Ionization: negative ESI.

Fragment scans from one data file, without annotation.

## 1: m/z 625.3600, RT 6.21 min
mz,intensity
625.3600,999

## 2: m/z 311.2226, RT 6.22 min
mz,intensity
293.2123,999
294.2155,217
311.2226,456

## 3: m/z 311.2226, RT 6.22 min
mz,intensity
293.2126,999
311.2221,820

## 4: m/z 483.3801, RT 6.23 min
mz,intensity
483.3802,999

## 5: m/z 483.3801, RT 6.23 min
mz,intensity
423.3595,999

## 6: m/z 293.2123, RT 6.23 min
mz,intensity
113.0973,27
293.2129,999

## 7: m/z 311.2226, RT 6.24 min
mz,intensity
183.0123,999
293.2124,138
311.2212,193

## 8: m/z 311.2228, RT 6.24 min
mz,intensity
293.2127,729
311.2229,999

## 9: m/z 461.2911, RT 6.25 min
mz,intensity
457.2963,572
461.2908,999

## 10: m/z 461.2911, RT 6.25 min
mz,intensity
461.2883,999

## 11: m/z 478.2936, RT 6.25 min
mz,intensity
281.2487,999
478.2937,640

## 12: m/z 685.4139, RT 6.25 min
mz,intensity
61.9881,999
622.4186,35
685.4142,242

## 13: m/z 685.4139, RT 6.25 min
mz,intensity
61.9881,999
622.4187,44
685.4144,276

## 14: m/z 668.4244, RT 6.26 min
mz,intensity
622.4195,999

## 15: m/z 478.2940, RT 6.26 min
mz,intensity
281.2490,999
478.2942,594

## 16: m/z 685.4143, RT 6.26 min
mz,intensity
61.9880,999
622.4184,32
685.4146,233

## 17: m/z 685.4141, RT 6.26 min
mz,intensity
61.9881,999

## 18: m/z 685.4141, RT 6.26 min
mz,intensity
61.9880,999

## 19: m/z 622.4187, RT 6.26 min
mz,intensity
478.2938,18
622.4188,999

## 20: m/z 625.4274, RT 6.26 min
mz,intensity
622.4188,999
623.4216,364

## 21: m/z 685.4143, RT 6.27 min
mz,intensity
61.9881,999
622.4185,31
685.4146,264

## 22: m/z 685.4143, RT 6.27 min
mz,intensity
61.9882,999
622.4191,42
685.4149,295

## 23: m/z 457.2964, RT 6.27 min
mz,intensity
457.2965,999

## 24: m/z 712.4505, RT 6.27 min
mz,intensity
712.4504,999

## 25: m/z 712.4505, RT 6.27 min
mz,intensity
327.2043,125
622.4194,999

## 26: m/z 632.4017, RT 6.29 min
mz,intensity
59.0136,37
71.0138,38
89.0245,45
101.0246,43
253.2539,34
632.4027,999

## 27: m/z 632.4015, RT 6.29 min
mz,intensity
59.0135,45
71.0137,32
89.0244,37
101.0246,33
253.2539,27
632.4026,999

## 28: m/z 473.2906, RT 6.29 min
mz,intensity
473.2906,999

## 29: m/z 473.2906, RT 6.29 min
mz,intensity
429.3041,74
473.2910,999

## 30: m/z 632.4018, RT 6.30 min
mz,intensity
59.0135,106
71.0137,111
83.0502,39
89.0244,48
101.0246,38
253.2540,63
632.4024,999

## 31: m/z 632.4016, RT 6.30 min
mz,intensity
59.0135,44
71.0136,32
89.0243,42
101.0245,30
253.2539,28
632.4028,999

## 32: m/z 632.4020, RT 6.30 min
mz,intensity
59.0135,39
71.0137,39
89.0244,38
101.0245,32
253.2540,30
632.4030,999

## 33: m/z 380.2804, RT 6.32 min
mz,intensity
126.0197,272
380.2818,999

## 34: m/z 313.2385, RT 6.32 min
mz,intensity
313.2384,999

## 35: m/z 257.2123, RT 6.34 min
mz,intensity
59.0135,999
257.2128,843

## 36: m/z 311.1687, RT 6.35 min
mz,intensity
183.0123,482
293.2123,67
311.1691,999

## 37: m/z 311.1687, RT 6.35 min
mz,intensity
183.0122,467
267.2332,87
311.1689,999

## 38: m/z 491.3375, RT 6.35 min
mz,intensity
441.3013,359
459.3118,999

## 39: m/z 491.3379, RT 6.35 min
mz,intensity
441.3017,322
459.3123,999

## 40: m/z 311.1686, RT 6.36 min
mz,intensity
309.1739,84
311.1686,999

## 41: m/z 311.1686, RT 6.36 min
mz,intensity
155.1078,23
183.0120,25
293.2125,43
311.1688,999

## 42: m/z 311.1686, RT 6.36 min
mz,intensity
183.0120,25
311.1689,999

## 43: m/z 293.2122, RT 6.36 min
mz,intensity
113.0973,37
293.2124,999

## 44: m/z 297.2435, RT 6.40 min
mz,intensity
297.1554,97
297.2436,999

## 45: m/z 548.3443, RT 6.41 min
mz,intensity
548.3443,999

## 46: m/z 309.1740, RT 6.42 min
mz,intensity
309.1740,999

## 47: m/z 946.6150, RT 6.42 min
mz,intensity
946.6152,999

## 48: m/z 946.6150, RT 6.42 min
mz,intensity
96.9601,61
309.1743,999
946.6176,73

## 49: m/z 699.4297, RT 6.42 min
mz,intensity
61.9880,999
636.4342,40
699.4305,290

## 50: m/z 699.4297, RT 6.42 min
mz,intensity
61.9880,999
636.4348,40
699.4294,333

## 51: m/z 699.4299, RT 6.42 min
mz,intensity
61.9881,999

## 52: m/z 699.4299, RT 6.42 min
mz,intensity
61.9881,999

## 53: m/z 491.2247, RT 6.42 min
mz,intensity
351.1041,108
491.2253,999

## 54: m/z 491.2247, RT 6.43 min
mz,intensity
489.2184,999
491.2247,67

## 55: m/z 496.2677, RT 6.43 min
mz,intensity
496.2675,999

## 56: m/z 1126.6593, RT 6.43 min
mz,intensity
341.2196,135
377.0934,199
489.2189,999
636.4346,542

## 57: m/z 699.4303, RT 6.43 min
mz,intensity
61.9881,999
636.4348,42
699.4305,330

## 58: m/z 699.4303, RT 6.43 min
mz,intensity
61.9881,999
636.4351,38
699.4305,312

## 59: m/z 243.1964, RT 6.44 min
mz,intensity
197.1912,357
243.1966,999

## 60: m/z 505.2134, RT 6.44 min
mz,intensity
489.2184,999
490.2213,357
491.2247,67
